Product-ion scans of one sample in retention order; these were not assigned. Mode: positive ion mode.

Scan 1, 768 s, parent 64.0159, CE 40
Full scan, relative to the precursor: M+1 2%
No.,Peak m/z,rel_int
1,55.301,999
2,60.890,998

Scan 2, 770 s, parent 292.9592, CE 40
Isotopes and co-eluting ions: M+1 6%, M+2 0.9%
No.,Peak m/z,rel_int
1,128.953,999

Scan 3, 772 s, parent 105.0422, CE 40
No.,Peak m/z,rel_int
1,75.552,999
2,99.557,968
3,74.374,889
4,58.698,880
5,91.824,871
6,86.115,868
7,53.195,851
8,53.545,799
9,66.336,773

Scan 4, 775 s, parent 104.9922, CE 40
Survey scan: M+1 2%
No.,Peak m/z,rel_int
1,81.811,999
2,93.062,953
3,50.634,885
4,61.824,872
5,60.843,859
6,60.730,819
7,50.171,745

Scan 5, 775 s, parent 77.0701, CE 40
No.,Peak m/z,rel_int
1,59.060,999
2,77.070,892
3,60.044,763
4,51.638,25
5,56.704,24
6,57.486,23
7,51.459,23
8,51.662,21

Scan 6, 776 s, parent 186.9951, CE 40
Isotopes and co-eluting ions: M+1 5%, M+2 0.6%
No.,Peak m/z,rel_int
1,104.992,999
2,94.218,36
3,184.662,32
4,73.395,31
5,126.277,31
6,140.611,30
7,135.149,30
8,171.026,30
9,164.645,29
10,129.331,29
11,68.131,28
12,87.164,25
13,55.721,25

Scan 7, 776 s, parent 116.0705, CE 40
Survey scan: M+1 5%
No.,Peak m/z,rel_int
1,70.065,999
2,116.071,285

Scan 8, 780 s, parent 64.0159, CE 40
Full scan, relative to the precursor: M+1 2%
No.,Peak m/z,rel_int
1,58.545,999
2,55.064,956
3,53.225,939
4,57.503,928
5,60.654,896
6,54.939,892
7,55.242,887
8,53.673,880
9,54.584,850
10,61.562,850
11,55.364,829
12,62.153,824
13,57.237,815
14,57.337,814
15,51.927,788

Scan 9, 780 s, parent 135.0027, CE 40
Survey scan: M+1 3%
No.,Peak m/z,rel_int
1,135.003,999
2,101.313,547
3,97.209,501
4,104.733,487
5,60.225,450

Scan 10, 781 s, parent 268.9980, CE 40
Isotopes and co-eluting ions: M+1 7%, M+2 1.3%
No.,Peak m/z,rel_int
1,104.992,999
2,105.995,465

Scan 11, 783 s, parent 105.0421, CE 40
No.,Peak m/z,rel_int
1,102.051,999

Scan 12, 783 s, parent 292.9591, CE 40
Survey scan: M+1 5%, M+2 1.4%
No.,Peak m/z,rel_int
1,128.953,999

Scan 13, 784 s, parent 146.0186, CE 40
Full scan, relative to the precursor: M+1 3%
No.,Peak m/z,rel_int
1,104.992,999
2,72.081,319
3,57.034,189
4,63.060,81

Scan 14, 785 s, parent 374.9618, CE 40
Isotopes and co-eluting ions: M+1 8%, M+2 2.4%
No.,Peak m/z,rel_int
1,128.953,999

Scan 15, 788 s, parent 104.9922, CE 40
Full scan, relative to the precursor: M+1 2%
No.,Peak m/z,rel_int
1,94.000,999
2,68.204,954
3,70.366,946
4,55.301,909
5,53.164,880
6,61.010,831
7,50.390,787
8,63.340,767

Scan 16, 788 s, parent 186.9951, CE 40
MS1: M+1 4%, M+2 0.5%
No.,Peak m/z,rel_int
1,104.992,999
2,84.012,45
3,85.079,43
4,62.023,36

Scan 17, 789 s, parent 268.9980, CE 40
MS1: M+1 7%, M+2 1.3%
No.,Peak m/z,rel_int
1,104.992,999

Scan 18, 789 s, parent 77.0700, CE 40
No.,Peak m/z,rel_int
1,59.060,999
2,77.070,756
3,60.044,715

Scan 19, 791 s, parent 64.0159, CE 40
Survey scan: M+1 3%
No.,Peak m/z,rel_int
1,61.762,999

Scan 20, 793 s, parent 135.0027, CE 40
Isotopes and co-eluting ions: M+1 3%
No.,Peak m/z,rel_int
1,135.003,999
2,88.857,449
3,65.445,406
4,108.507,380
5,59.007,350

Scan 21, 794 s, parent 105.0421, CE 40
No.,Peak m/z,rel_int
1,63.657,999
2,83.714,784

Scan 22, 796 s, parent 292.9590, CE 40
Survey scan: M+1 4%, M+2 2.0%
No.,Peak m/z,rel_int
1,128.953,999

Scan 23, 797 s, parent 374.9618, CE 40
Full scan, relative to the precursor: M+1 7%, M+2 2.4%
No.,Peak m/z,rel_int
1,128.953,999

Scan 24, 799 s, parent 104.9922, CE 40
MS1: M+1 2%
No.,Peak m/z,rel_int
1,94.954,999
2,84.529,880
3,54.928,803
4,69.385,793
5,53.586,676

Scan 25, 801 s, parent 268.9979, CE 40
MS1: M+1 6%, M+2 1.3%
No.,Peak m/z,rel_int
1,104.992,999

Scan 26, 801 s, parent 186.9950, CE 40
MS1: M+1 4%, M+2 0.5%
No.,Peak m/z,rel_int
1,104.992,999
2,91.242,45
3,63.313,40
4,94.416,39
5,99.174,37
6,111.929,36
7,54.639,33

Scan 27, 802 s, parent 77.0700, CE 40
No.,Peak m/z,rel_int
1,59.060,999
2,77.070,873
3,60.044,835
4,74.166,26
5,71.751,23
6,75.104,22

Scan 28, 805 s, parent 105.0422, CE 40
No.,Peak m/z,rel_int
1,53.188,999
2,54.006,937

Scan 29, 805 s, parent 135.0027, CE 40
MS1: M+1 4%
No.,Peak m/z,rel_int
1,135.003,999
2,124.018,407
3,113.726,358
4,60.417,320
5,52.111,281
6,53.162,272

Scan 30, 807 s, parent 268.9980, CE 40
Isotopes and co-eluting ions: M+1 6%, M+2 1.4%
No.,Peak m/z,rel_int
1,104.992,999
2,105.996,456

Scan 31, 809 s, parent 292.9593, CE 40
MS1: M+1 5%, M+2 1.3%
No.,Peak m/z,rel_int
1,128.953,999

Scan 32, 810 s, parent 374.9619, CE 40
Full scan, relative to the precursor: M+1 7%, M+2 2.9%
No.,Peak m/z,rel_int
1,128.953,999

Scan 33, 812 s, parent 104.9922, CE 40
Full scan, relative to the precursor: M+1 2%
No.,Peak m/z,rel_int
1,79.075,999
2,80.911,885
3,53.031,816
4,64.989,757

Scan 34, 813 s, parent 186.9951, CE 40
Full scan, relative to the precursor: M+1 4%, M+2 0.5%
No.,Peak m/z,rel_int
1,104.992,999
2,166.253,41
3,141.668,37
4,141.806,36
5,164.263,35
6,144.604,35
7,86.733,34
8,61.158,33
9,109.394,32
10,58.084,31
11,62.254,28
12,50.878,27
13,65.281,26

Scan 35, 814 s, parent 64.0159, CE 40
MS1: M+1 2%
No.,Peak m/z,rel_int
1,54.676,999
2,59.646,964
3,54.846,903

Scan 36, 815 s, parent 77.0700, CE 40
No.,Peak m/z,rel_int
1,59.060,999
2,77.070,763
3,60.044,715
4,60.499,27

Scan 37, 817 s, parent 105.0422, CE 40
No.,Peak m/z,rel_int
1,91.745,999
2,66.107,875
3,55.042,830
4,70.564,777

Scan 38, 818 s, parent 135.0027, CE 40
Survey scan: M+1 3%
No.,Peak m/z,rel_int
1,135.003,999
2,72.253,298
3,80.699,291
4,101.169,283
5,124.826,281
6,67.216,280
7,84.746,270
8,90.646,265
9,60.370,230

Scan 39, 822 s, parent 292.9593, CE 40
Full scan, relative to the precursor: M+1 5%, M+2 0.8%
No.,Peak m/z,rel_int
1,128.953,999

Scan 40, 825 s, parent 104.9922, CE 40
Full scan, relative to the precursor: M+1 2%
No.,Peak m/z,rel_int
1,100.188,999
2,65.855,814
3,50.975,783

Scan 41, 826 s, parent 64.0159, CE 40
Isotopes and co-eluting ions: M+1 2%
No.,Peak m/z,rel_int
1,56.282,999
2,50.242,906

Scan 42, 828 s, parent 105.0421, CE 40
No.,Peak m/z,rel_int
1,103.266,999
2,51.074,888
3,53.956,789

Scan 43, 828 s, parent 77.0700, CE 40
No.,Peak m/z,rel_int
1,59.060,999
2,77.070,753
3,60.044,621
4,54.409,21

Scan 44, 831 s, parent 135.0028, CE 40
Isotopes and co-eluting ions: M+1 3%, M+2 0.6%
No.,Peak m/z,rel_int
1,135.003,999
2,103.899,268
3,89.032,263

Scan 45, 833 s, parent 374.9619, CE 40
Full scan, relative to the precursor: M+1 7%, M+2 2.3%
No.,Peak m/z,rel_int
1,128.953,999

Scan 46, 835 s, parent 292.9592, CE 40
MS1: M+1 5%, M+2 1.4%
No.,Peak m/z,rel_int
1,128.953,999

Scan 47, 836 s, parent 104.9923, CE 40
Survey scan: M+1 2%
No.,Peak m/z,rel_int
1,83.288,999
2,81.060,959
3,70.133,890
4,59.355,870
5,70.968,832
6,70.955,818
7,76.476,815
8,85.735,782
9,50.297,701

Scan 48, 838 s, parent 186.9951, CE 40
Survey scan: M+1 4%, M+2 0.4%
No.,Peak m/z,rel_int
1,104.992,999
2,103.691,36
3,154.410,35
4,132.613,31
5,59.514,31
6,138.334,30
7,95.814,30

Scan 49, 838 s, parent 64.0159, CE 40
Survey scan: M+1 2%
No.,Peak m/z,rel_int
1,51.351,999
2,61.618,995
3,53.515,973
4,56.435,942
5,55.453,940
6,57.105,934
7,61.621,908
8,60.566,906
9,58.198,894
10,62.042,891
11,50.723,854
12,57.368,834
13,55.915,815
14,60.203,809
15,59.710,808
16,61.444,789
17,56.269,787

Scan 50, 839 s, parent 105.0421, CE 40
No.,Peak m/z,rel_int
1,101.551,999
2,83.011,729
3,62.410,682

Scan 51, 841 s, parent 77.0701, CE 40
No.,Peak m/z,rel_int
1,59.060,999
2,77.070,840
3,60.044,666
4,56.510,21
5,61.959,20
6,65.514,20

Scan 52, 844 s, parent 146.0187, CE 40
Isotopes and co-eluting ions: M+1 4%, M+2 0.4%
No.,Peak m/z,rel_int
1,104.992,999
2,72.081,174
3,133.840,109
4,106.022,95
5,96.920,92

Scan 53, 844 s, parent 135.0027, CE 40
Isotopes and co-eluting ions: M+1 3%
No.,Peak m/z,rel_int
1,135.003,999
2,70.604,561
3,74.865,460
4,75.854,444
5,91.417,437
6,88.100,432
7,93.393,398
8,59.038,389

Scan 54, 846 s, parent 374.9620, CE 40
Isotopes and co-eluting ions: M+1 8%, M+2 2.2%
No.,Peak m/z,rel_int
1,128.953,999

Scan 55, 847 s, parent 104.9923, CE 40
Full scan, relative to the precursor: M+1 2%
No.,Peak m/z,rel_int
1,50.850,999
2,70.821,961
3,72.980,918
4,63.731,891
5,69.122,826
6,64.349,823
7,63.996,805
8,55.771,795

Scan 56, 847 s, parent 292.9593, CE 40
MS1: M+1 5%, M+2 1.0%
No.,Peak m/z,rel_int
1,128.953,999

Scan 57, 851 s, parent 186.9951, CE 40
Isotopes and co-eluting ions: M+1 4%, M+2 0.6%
No.,Peak m/z,rel_int
1,104.992,999
2,177.291,44
3,112.809,38
4,70.147,32
5,74.731,28

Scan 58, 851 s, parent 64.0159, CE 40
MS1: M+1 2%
No.,Peak m/z,rel_int
1,54.680,999
2,59.582,982
3,59.646,915

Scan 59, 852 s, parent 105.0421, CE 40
No.,Peak m/z,rel_int
1,79.626,999
2,60.805,939

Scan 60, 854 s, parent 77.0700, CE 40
No.,Peak m/z,rel_int
1,59.060,999
2,77.070,873
3,60.044,754
4,59.578,22
5,63.872,22
6,60.331,21

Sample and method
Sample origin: Mus musculus
Mass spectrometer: Thermo Q Exactive Orbitrap
Study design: Mouse embryonic stem cell derived eye organoids were analysed by LC-MS/MS without isotopic labeling to document the natural abundance of isotopic carbons in metabolites. Three biologically independent samples were collected with no treatment.
Sample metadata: strain: Rx-GFP knock-in EB5 embryonic stem cell line; material: embryonic stem cell derived eye organoids; genotype: wild type; treatment: none (no isotopic labeling); extract: 80% methanol
Title: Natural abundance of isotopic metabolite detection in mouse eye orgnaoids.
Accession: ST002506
